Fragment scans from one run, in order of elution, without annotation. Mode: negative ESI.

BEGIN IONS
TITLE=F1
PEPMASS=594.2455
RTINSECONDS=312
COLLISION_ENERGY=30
550.2213 145
564.2253 115
564.2514 21
594.2503 999
END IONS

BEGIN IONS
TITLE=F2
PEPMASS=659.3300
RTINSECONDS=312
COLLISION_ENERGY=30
629.3309 42
641.3375 28
659.3333 999
END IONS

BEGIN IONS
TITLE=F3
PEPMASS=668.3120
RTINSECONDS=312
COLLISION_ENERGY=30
668.3104 999
668.4378 124
END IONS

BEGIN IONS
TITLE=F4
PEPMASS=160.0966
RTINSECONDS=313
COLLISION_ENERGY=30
59.0133 999
END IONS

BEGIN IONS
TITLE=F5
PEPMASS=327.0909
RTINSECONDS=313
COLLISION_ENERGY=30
72.9940 999
265.1414 178
END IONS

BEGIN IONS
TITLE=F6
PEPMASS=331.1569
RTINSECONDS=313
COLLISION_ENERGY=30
61.9893 419
88.0404 999
127.0506 600
186.1243 726
248.9923 560
END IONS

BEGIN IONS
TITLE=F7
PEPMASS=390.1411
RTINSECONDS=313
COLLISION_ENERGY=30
130.0649 780
145.0581 659
148.0428 999
185.0289 931
187.0511 374
289.1383 465
END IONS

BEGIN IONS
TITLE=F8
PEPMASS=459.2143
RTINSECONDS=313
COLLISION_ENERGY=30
127.0518 86
128.0268 22
128.0395 65
241.1270 30
243.1497 311
275.0533 95
331.0926 69
372.1816 147
415.1932 155
429.2011 552
459.2198 999
END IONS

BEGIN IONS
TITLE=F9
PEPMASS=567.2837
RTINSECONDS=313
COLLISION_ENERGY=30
523.2422 562
523.2674 999
535.2281 126
END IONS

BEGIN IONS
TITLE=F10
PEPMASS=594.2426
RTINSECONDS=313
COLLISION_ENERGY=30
564.2410 58
594.2499 999
END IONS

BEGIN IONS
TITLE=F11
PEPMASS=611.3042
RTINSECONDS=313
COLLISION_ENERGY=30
357.2358 153
515.1648 306
611.2980 999
END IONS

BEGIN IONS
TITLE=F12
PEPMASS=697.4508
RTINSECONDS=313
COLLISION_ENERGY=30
697.3580 147
697.4285 117
697.4584 999
END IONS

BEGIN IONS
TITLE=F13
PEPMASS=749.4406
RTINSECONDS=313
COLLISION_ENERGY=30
749.3463 40
749.3828 200
749.4380 340
749.4631 999
END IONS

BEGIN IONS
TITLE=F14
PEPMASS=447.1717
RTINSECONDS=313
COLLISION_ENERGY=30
170.0267 999
END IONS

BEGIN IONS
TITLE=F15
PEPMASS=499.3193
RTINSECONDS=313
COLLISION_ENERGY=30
257.1998 127
340.2025 243
469.2362 114
499.3253 999
END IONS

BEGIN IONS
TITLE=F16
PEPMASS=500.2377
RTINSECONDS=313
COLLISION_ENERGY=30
258.1425 452
272.1357 696
315.1641 999
500.2368 629
END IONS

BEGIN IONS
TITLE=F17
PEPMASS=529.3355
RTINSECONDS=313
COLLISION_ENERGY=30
455.2242 138
485.2418 642
485.2996 999
529.3318 820
END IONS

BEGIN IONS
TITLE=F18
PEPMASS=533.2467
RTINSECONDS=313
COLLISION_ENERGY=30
533.2529 200
533.2885 999
END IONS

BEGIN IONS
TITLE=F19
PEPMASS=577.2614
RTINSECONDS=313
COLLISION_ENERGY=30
577.2665 749
577.3152 999
END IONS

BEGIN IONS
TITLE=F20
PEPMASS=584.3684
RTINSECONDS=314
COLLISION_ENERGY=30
584.3586 999
584.3846 999
584.4243 999
END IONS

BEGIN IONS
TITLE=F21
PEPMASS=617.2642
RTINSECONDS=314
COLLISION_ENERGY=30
617.2449 250
617.2711 416
617.3129 166
617.3477 999
END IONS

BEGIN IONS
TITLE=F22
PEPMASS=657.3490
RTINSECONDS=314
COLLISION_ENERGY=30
595.3322 579
639.3087 999
END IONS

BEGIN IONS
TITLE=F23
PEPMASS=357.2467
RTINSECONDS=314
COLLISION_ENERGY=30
59.0162 239
130.0984 473
145.0964 999
313.2549 918
321.0482 371
357.2457 588
END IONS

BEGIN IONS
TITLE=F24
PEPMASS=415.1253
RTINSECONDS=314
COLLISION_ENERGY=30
61.9888 999
END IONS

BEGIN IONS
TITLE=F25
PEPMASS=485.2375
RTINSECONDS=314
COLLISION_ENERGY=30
152.9915 999
485.2395 356
END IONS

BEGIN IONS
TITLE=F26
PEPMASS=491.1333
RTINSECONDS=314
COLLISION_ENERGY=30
59.0173 107
61.9897 999
461.1841 400
END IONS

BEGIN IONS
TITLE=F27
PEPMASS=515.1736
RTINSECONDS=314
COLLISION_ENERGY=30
253.0944 160
261.0811 163
369.2303 193
471.2537 218
515.1737 999
END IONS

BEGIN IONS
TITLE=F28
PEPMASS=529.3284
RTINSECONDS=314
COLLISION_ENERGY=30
61.9921 89
485.2964 999
485.3251 500
499.2527 633
529.3303 782
END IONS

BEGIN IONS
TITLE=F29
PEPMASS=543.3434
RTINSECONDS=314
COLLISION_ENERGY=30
145.0978 91
499.3164 197
543.3480 999
END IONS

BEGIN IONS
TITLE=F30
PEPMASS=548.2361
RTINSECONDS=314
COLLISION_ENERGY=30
61.9888 256
485.2441 478
530.2223 999
END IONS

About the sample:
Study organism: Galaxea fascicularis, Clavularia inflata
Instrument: ABI Sciex 6600 TripleTOF
Material: whole coral holobiont
Treatment: heat stress (33 °C)
Method: HILIC, negative mode
Time: 72 h
Sample: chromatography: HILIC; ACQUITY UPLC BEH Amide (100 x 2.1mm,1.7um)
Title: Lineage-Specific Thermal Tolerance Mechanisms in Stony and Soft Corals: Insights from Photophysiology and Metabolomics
